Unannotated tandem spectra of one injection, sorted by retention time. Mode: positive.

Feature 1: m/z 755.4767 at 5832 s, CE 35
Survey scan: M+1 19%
strong (>30%): 558.5179 643.6245
medium (5-30%): 540.2837 557.7284 576.3381 592.1857 593.0292 702.0524 719.6544 737.4876

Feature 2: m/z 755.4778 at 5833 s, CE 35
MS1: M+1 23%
strong (>30%): 558.5579 643.5489
medium (5-30%): 318.2634 364.4083 530.7784 540.4996 576.4043 593.5101 709.5074 720.4722

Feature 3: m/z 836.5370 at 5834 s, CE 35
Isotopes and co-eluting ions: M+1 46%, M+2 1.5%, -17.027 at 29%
strong (>30%): 262.0631 574.5256 592.2988 802.3905 820.1204
medium (5-30%): 313.3492 314.3572 335.3843 336.3743 542.3096

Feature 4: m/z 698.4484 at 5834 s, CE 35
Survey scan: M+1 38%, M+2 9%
strong (>30%): 501.3957
medium (5-30%): 447.2916 483.4086 599.5588 600.5300 638.3374 645.3156 663.4060 680.1024
weak (<5%): 519.3798

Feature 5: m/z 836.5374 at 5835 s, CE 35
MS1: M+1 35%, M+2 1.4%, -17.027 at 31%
strong (>30%): 313.2969 335.3365 541.3737 573.3933 591.2648 801.3243 819.2271
medium (5-30%): 262.1994 563.2465 783.4105

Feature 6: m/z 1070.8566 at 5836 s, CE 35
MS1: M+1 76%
strong (>30%): 496.3932
medium (5-30%): 419.3840 497.4688

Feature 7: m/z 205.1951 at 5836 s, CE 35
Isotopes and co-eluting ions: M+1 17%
strong (>30%): 109.0066 120.9905 134.9729 149.0261
medium (5-30%): 80.9941 95.0071 107.0235 122.9962 163.0378

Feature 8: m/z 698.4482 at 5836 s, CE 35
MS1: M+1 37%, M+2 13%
strong (>30%): 501.3738 645.4167
medium (5-30%): 483.4237 519.5278 599.7241 600.5754 680.4878
weak (<5%): 663.5610

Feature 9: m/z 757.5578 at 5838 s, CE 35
strong (>30%): 496.2352 500.3644
medium (5-30%): 342.2097 393.2879 497.4221 501.2139 627.4166 645.2978 697.2491 714.0645

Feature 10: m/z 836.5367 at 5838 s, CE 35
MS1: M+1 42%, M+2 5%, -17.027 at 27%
strong (>30%): 313.3089 335.3099 541.2692 573.5006 591.2648 801.4070 819.2674
medium (5-30%): 262.1494 563.3810 747.3104

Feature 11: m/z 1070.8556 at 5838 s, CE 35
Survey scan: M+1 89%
strong (>30%): 496.4011
medium (5-30%): 419.3169 497.3881

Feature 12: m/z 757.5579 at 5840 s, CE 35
strong (>30%): 478.3372 496.4401 497.6559 500.4045
medium (5-30%): 518.2437 559.2667 594.6326 644.3599 645.4460 697.5587

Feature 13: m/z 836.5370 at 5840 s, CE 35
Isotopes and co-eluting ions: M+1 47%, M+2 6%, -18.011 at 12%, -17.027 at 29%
strong (>30%): 262.1055 313.2747 335.2978 541.2618 573.4500 591.2852 801.4219 819.2410
medium (5-30%): 563.2415 783.4344

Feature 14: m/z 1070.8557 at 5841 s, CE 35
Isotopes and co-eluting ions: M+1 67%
strong (>30%): 496.3946
medium (5-30%): 419.2833 497.4106

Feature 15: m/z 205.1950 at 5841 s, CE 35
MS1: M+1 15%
strong (>30%): 109.0753 120.9911 134.9540 149.0188
medium (5-30%): 80.9891 94.9759 107.0189 123.0033 163.0425

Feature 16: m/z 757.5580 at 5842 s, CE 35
strong (>30%): 478.2932 496.4702 500.2596 501.1880 574.6110 644.2198
medium (5-30%): 357.7474 573.5032 615.5154 739.5439

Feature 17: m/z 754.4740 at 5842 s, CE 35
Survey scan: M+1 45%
strong (>30%): 539.5101 557.4456 592.1744 719.3560
medium (5-30%): 397.2720 489.3107 513.4774 574.2502 575.5366 585.1738

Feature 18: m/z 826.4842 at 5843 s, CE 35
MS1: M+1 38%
strong (>30%): 629.2545
medium (5-30%): 278.7902 309.1706 323.2246 367.0859 411.0744 533.4848 543.1149 791.0165 808.5819

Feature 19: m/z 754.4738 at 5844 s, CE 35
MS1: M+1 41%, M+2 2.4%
strong (>30%): 557.4528 592.4083
medium (5-30%): 335.1688 529.6034 539.1314 539.7513 574.0930 575.5580 719.2944 736.4905

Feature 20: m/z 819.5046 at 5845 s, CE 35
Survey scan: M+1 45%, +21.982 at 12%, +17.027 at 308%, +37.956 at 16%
strong (>30%): 591.3189 801.3427
medium (5-30%): 313.2221 335.2682 541.3248 563.2364 573.2504 593.3703 747.1244 783.3327

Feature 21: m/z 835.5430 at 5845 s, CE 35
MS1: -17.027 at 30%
strong (>30%): 313.3834 336.3827 574.5103 591.5856 592.3716 800.1838 817.7559 818.4346
medium (5-30%): 562.2452 782.4834

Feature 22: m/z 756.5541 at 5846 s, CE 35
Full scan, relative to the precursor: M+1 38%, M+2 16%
strong (>30%): 478.4470 496.3555 500.4782 558.5228 643.5635 644.4726
medium (5-30%): 518.4457 540.5146 693.2208 721.2950

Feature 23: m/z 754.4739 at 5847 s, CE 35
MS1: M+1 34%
strong (>30%): 557.4041
medium (5-30%): 487.2394 539.5223 562.6818 575.1069 592.3852 679.4794 701.4603 719.2956 722.9750

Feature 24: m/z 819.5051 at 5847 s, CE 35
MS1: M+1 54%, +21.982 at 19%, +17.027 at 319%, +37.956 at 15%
strong (>30%): 573.4786 591.3608 801.4652
medium (5-30%): 313.3477 317.1716 335.3193 541.3203 563.2614 765.3675 783.2724

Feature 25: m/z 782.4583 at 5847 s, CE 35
strong (>30%): 585.1529 722.3754
medium (5-30%): 234.9993 309.2338 323.0736 410.8953 502.4997 520.3670 598.4986 669.4382

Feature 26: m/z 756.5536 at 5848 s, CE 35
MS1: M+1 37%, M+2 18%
strong (>30%): 478.2332 496.4441 500.3973 557.3868 558.3028 643.5751 644.4717 721.1821
medium (5-30%): 485.5574 720.2675

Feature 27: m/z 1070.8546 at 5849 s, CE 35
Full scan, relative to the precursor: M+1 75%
strong (>30%): 496.4208 497.4125
medium (5-30%): 419.3795
weak (<5%): 420.3491

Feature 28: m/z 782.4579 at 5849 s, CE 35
strong (>30%): 585.0883 722.4465
medium (5-30%): 234.9756 278.9187 309.1868 323.1110 502.4654 520.4625 543.0109 746.7653

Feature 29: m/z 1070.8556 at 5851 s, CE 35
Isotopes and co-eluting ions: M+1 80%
strong (>30%): 496.3962
medium (5-30%): 419.3549 497.4132

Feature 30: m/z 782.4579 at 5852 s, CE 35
strong (>30%): 585.1050
medium (5-30%): 235.0538 278.9525 309.0059 323.0494 367.0317 502.3212 543.0234 721.6047 722.4065

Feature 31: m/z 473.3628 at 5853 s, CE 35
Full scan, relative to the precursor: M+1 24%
strong (>30%): 437.3514 455.3403
medium (5-30%): 187.1508 275.2474 281.3040 283.2027 285.2289 319.1077 367.2556 456.3371

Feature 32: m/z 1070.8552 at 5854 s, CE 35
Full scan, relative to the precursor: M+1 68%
strong (>30%): 496.3879
medium (5-30%): 419.3068 497.4035

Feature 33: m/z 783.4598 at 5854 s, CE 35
strong (>30%): 585.0784
medium (5-30%): 235.0309 279.1392 323.0051 366.9932 502.4532 520.3226 543.0756 586.0983 746.8875

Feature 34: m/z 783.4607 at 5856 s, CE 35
strong (>30%): 585.0345
medium (5-30%): 234.9764 279.0402 322.9047 367.0838 502.3295 542.9913 586.1916 723.2070 746.8320

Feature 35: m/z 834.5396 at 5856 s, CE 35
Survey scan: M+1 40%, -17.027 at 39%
strong (>30%): 313.3346 539.2881 573.4855 591.2313 799.5650 817.3362
medium (5-30%): 262.0057 335.2383 561.3550 816.5886

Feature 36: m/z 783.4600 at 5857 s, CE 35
strong (>30%): 585.0893 586.2021
medium (5-30%): 235.0049 278.8218 309.0906 322.9219 367.0643 502.4879 543.0333 746.6025

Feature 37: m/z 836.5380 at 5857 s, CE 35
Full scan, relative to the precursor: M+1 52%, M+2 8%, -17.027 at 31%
strong (>30%): 262.1579 313.3738 574.4728 592.0817 802.4982 820.3288
medium (5-30%): 314.2687 335.3763 336.2563 542.3572

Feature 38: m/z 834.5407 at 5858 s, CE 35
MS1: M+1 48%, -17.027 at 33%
strong (>30%): 313.3508 335.3640 539.2738 561.3221 573.5168 591.5386 817.2523
medium (5-30%): 262.1537 799.4684 816.4825

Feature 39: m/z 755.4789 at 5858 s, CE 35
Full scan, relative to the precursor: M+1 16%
strong (>30%): 643.5757
medium (5-30%): 411.2029 465.3875 473.7069 505.6916 539.8940 557.3944 558.6274 593.5356 595.9031

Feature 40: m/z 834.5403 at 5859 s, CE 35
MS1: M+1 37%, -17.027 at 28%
strong (>30%): 313.3041 335.3599 539.3110 561.3251 573.5432 590.8383 591.4651 799.4631 817.4242
medium (5-30%): 816.6686

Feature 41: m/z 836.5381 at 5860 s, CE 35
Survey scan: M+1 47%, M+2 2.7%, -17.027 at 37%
strong (>30%): 262.0322 574.5644 592.3245 802.3076 820.1284
medium (5-30%): 313.2589 314.3307 335.2371 336.3273 542.2452

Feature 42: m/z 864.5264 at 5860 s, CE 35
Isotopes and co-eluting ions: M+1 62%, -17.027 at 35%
strong (>30%): 743.2949 846.6771 847.2790
medium (5-30%): 401.3074 477.3308 592.9822 601.7595 619.5833 683.1542 811.3955

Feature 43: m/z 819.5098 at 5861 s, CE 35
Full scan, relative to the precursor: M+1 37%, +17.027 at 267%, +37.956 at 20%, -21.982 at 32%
strong (>30%): 591.3157
medium (5-30%): 261.2521 313.3463 541.4164 563.2239 573.4566 747.2379 783.3566 801.1448 801.7623

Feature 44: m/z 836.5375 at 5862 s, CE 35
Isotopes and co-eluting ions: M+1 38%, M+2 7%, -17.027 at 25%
strong (>30%): 262.1152 335.1944 541.2188 563.3599 573.4435 591.2618 801.5238 819.3205
medium (5-30%): 261.3223 783.4396

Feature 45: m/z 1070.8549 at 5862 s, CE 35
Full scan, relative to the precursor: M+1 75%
strong (>30%): 496.3713
medium (5-30%): 419.3024 497.4096

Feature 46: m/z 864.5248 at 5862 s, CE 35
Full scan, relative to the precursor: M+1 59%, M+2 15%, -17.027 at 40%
strong (>30%): 683.0533 847.0284
medium (5-30%): 483.3568 595.1396 621.2326 645.4504 730.6747 743.2842 776.2484 829.2862

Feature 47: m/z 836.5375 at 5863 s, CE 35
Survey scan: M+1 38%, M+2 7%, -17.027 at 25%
strong (>30%): 261.9605 314.2378 574.4438 592.3621 802.2684 820.1949
medium (5-30%): 313.2922 335.3200 336.3552 573.7139

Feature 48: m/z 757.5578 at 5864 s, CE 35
strong (>30%): 496.4247 500.3856 501.6094
medium (5-30%): 497.4427 577.4661 595.4883 605.1954 644.8486 645.6812 683.5704

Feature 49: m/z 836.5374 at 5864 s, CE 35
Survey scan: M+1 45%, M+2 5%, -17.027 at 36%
strong (>30%): 262.1006 313.3782 335.2993 541.2023 573.5384 591.2294 801.4661 819.2088
medium (5-30%): 563.4069 783.5311

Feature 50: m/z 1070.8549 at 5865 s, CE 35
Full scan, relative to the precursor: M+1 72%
strong (>30%): 496.3807
medium (5-30%): 419.3072 497.3948

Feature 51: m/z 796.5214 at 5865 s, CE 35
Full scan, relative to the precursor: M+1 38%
strong (>30%): 737.4045

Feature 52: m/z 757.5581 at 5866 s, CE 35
strong (>30%): 496.3903 497.6047 500.3421 501.3718 644.4564 645.4048
medium (5-30%): 478.4684 601.3534 697.4742 738.8164

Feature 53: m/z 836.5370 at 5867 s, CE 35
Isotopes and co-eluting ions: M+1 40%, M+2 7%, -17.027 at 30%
strong (>30%): 262.1560 313.2924 335.3357 541.3334 563.3265 573.4664 591.2892 801.4587 819.3740
medium (5-30%): 818.5694

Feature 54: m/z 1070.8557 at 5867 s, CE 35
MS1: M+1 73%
strong (>30%): 496.3733
medium (5-30%): 419.3099 497.4179

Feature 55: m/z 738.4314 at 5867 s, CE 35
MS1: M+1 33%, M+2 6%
strong (>30%): 541.0558
medium (5-30%): 234.9557 264.9367 279.0203 309.0956 323.1537 367.0706 499.1375 702.6545

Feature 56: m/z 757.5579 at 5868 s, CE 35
strong (>30%): 496.3318 500.4005 644.8942
medium (5-30%): 389.4578 411.3738 433.1873 478.2007 479.4579 501.2661 569.5875

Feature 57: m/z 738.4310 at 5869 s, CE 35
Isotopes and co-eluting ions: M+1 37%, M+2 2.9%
strong (>30%): 541.0872
medium (5-30%): 235.0574 279.0770 309.1193 323.0031 367.0005 498.9855 702.8539
weak (<5%): 221.1005 265.0096

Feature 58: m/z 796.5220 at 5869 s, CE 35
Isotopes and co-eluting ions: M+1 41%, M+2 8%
strong (>30%): 737.3408
weak (<5%): 309.2234 613.1997

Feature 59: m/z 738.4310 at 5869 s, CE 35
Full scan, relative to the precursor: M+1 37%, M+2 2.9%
strong (>30%): 541.0910
medium (5-30%): 234.9629 265.0407 278.9258 309.0010 322.8598 366.9829 499.1697 542.1223 702.4346

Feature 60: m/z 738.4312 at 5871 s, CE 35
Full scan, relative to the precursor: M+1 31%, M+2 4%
strong (>30%): 541.0646
medium (5-30%): 235.0236 264.9881 278.8696 309.0734 323.0965 366.9790 498.9016 703.0134

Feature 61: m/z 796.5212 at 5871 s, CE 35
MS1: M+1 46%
strong (>30%): 737.3220
medium (5-30%): 613.1379
weak (<5%): 634.3220

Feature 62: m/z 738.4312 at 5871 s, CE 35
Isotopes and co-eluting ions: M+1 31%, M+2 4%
strong (>30%): 541.1952
medium (5-30%): 235.0070 264.9177 278.7892 309.0309 322.9321 367.0994 499.0890 540.4508 542.1911

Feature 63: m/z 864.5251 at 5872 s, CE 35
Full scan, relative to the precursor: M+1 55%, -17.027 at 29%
strong (>30%): 743.2269 846.7548 847.3891
medium (5-30%): 329.2334 431.9366 548.9194 601.8569 645.4203 681.0811 683.1138

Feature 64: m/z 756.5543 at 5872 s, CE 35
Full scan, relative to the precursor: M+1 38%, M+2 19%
strong (>30%): 478.5173 496.3463 500.3737 615.5204 643.5915
medium (5-30%): 507.3812 540.8184 644.7175 657.3400 682.2444

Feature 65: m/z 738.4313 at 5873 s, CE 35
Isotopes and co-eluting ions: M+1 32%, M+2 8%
strong (>30%): 541.1090
medium (5-30%): 234.9341 265.0945 278.9446 309.0538 322.8670 366.9656 498.9725 542.1307 702.7550

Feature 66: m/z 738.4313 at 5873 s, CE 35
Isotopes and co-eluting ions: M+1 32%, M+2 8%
strong (>30%): 541.0859 542.1557 543.1150
medium (5-30%): 234.9238 236.1585 278.9372 322.9836 366.8998 703.8586 704.9323

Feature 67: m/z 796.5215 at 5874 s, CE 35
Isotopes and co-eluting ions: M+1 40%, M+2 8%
strong (>30%): 738.2415
medium (5-30%): 614.3821 623.4924
weak (<5%): 680.9116 703.4796 779.5611

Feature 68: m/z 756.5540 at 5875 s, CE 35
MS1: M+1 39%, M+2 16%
strong (>30%): 496.4689 500.5956 643.4400
medium (5-30%): 478.4766 499.8993 526.5662 592.2956 593.5024 615.4859 644.5309

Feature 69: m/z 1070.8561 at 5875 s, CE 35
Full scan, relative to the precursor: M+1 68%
strong (>30%): 496.4332
medium (5-30%): 419.3737 497.4362

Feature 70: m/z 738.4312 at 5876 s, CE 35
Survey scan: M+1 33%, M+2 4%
strong (>30%): 234.9911 541.1301 542.1241 543.1908
medium (5-30%): 236.0447 279.0927 322.8709 367.0746 703.7435 704.8041

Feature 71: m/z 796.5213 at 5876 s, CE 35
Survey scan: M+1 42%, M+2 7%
strong (>30%): 738.5290
medium (5-30%): 588.4368 614.2762 623.2924 624.5448 669.5125 737.4874
weak (<5%): 305.6810 617.9169 779.4010

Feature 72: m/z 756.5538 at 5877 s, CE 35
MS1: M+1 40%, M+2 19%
strong (>30%): 478.4862 496.3452 500.3517 643.4479 644.6246
medium (5-30%): 341.1278 518.4437 573.6433 594.4442 632.4798

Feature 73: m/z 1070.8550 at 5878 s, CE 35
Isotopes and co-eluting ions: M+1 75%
strong (>30%): 496.3672
medium (5-30%): 419.2881 497.3947
weak (<5%): 420.3405

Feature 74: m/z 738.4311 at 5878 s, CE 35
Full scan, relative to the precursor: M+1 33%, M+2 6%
strong (>30%): 235.0141 541.1199 542.0934 543.1385
medium (5-30%): 236.0415 278.8591 279.9170 323.0562 367.0048 704.8635

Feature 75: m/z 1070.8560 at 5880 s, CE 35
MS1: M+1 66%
strong (>30%): 496.3723
medium (5-30%): 419.2957 497.3708
weak (<5%): 420.3454

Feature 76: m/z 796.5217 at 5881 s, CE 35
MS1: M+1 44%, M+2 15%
strong (>30%): 737.7300 738.5291
medium (5-30%): 614.2094 623.3952 633.8006

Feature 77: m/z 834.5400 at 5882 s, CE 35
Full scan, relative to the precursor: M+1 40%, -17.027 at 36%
strong (>30%): 262.1088 313.2833 539.3405 561.2424 573.4579 591.3215 799.3928 817.4650
medium (5-30%): 781.2262 816.7927

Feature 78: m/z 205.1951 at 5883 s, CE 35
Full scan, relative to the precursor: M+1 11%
strong (>30%): 109.0049 121.0459 123.0036 135.0611 149.0310
medium (5-30%): 81.0537 95.0407 107.0805 163.0941

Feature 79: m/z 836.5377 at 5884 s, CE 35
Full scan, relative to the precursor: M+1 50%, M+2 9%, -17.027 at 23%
strong (>30%): 574.5234 592.3964 802.4433 820.2151
medium (5-30%): 262.1172 313.2263 314.3329 564.3130 573.4824 591.6273

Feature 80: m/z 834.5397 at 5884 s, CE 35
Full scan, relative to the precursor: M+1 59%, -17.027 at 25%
strong (>30%): 313.3431 573.6116 591.1895 817.3477
medium (5-30%): 262.0923 539.2978 561.3614 781.2574 799.3493 816.3139

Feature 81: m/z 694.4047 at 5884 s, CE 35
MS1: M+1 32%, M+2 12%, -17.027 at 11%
strong (>30%): 497.0599
medium (5-30%): 235.0379 278.9035 309.0861 322.8531 455.0971 658.6677
weak (<5%): 221.1411 265.0635 366.9636

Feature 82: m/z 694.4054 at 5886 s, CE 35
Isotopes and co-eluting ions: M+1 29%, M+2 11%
strong (>30%): 497.1296
medium (5-30%): 235.0728 264.9083 279.0074 309.0690 322.9411 366.8249 455.0542 658.9141
weak (<5%): 221.1118

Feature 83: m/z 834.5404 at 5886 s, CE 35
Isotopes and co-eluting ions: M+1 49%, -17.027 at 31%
strong (>30%): 313.3889 335.3179 539.2880 573.3849 591.4172 799.4647 817.3615
medium (5-30%): 262.0487 561.2990 781.3333

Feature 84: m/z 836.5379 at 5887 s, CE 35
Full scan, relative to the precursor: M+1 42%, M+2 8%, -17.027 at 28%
strong (>30%): 261.9984 574.4864 592.3302 802.4645 820.3533
medium (5-30%): 313.3134 314.3486 541.2189 542.4267 591.3031

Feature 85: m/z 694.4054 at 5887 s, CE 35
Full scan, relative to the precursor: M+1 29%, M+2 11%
strong (>30%): 497.0986 498.1726
medium (5-30%): 234.9361 278.9800 309.1022 322.9445 367.1257 455.0122 658.9428 659.8076

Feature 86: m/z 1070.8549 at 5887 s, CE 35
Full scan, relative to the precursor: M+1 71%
strong (>30%): 496.3773 497.3892 498.4572
medium (5-30%): 419.3202 420.3562 421.4774

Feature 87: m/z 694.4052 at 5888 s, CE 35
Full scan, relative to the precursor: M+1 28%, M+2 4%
strong (>30%): 234.9823 497.2684
medium (5-30%): 265.0633 278.9364 309.1066 323.0712 367.0459 455.1290 496.6675 658.8911

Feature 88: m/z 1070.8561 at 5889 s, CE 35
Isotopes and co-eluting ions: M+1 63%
strong (>30%): 496.3913
medium (5-30%): 419.3345 497.3790

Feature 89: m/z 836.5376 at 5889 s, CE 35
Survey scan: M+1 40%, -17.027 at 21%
strong (>30%): 262.0233 313.2583 335.3529 573.3859 591.2059 801.2844 819.3410
medium (5-30%): 541.3311 563.2545 783.3766

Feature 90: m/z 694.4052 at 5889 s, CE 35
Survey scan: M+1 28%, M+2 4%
strong (>30%): 497.0758
medium (5-30%): 234.9713 278.8810 309.0276 323.0482 366.8894 455.0127 498.0845 658.9839 659.8500

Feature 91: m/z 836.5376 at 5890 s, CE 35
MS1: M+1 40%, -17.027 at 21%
strong (>30%): 261.8778 313.2208 574.6232 592.4593 802.4243 820.2873
medium (5-30%): 542.2452 573.7514 591.5222 784.4391

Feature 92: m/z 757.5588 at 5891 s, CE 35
strong (>30%): 496.2314 497.3939 500.3220 645.4041
medium (5-30%): 478.2988 491.3663 501.4644 609.6384 725.7726 738.4669

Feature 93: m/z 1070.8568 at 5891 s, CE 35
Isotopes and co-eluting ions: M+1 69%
strong (>30%): 496.3742
medium (5-30%): 419.2903 497.3826

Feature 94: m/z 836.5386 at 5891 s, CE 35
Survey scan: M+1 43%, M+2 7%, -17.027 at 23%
strong (>30%): 262.1287 313.3310 335.3505 573.4786 591.2885 801.4479 819.1845
medium (5-30%): 541.2014 563.3166 783.3212

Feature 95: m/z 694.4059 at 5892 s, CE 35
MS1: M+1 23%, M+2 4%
strong (>30%): 497.0838
medium (5-30%): 234.9419 278.9556 308.9498 323.0079 366.9727 455.0164 498.1973 658.8007
weak (<5%): 265.0202

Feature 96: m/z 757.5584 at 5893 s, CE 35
strong (>30%): 496.3540 497.4206 500.2955 501.4465 645.2545
medium (5-30%): 467.8649 479.5640 532.6181 567.4764 738.6659

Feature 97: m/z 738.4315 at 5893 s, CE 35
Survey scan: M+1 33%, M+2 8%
strong (>30%): 541.0455
medium (5-30%): 234.9686 279.0217 309.0956 323.1003 366.9519 498.9561
weak (<5%): 221.1294 264.9958 702.2908

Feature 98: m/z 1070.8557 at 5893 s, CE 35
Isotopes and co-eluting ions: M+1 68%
strong (>30%): 496.4030
medium (5-30%): 419.3050 497.4436

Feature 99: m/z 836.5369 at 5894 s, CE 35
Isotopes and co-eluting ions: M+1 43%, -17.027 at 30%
strong (>30%): 262.1656 313.2339 335.3582 541.2881 563.2990 573.4315 591.2989 801.4500 819.3730
medium (5-30%): 818.7147

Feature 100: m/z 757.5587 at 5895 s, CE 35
strong (>30%): 478.3859 479.3606 496.2524 497.4139 500.3132 501.4720 518.3224 623.1738 644.7578 739.1107

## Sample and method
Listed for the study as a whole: Petroselinum crispum, blank sample
Instrument: LTQ-FT (Thermo Fisher Scientific)
Run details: tissue: shoot; treatment: greenhouse grown, 34S labeled; organism: Petroselinum crispum
Study: LC-MS analysis of parsley
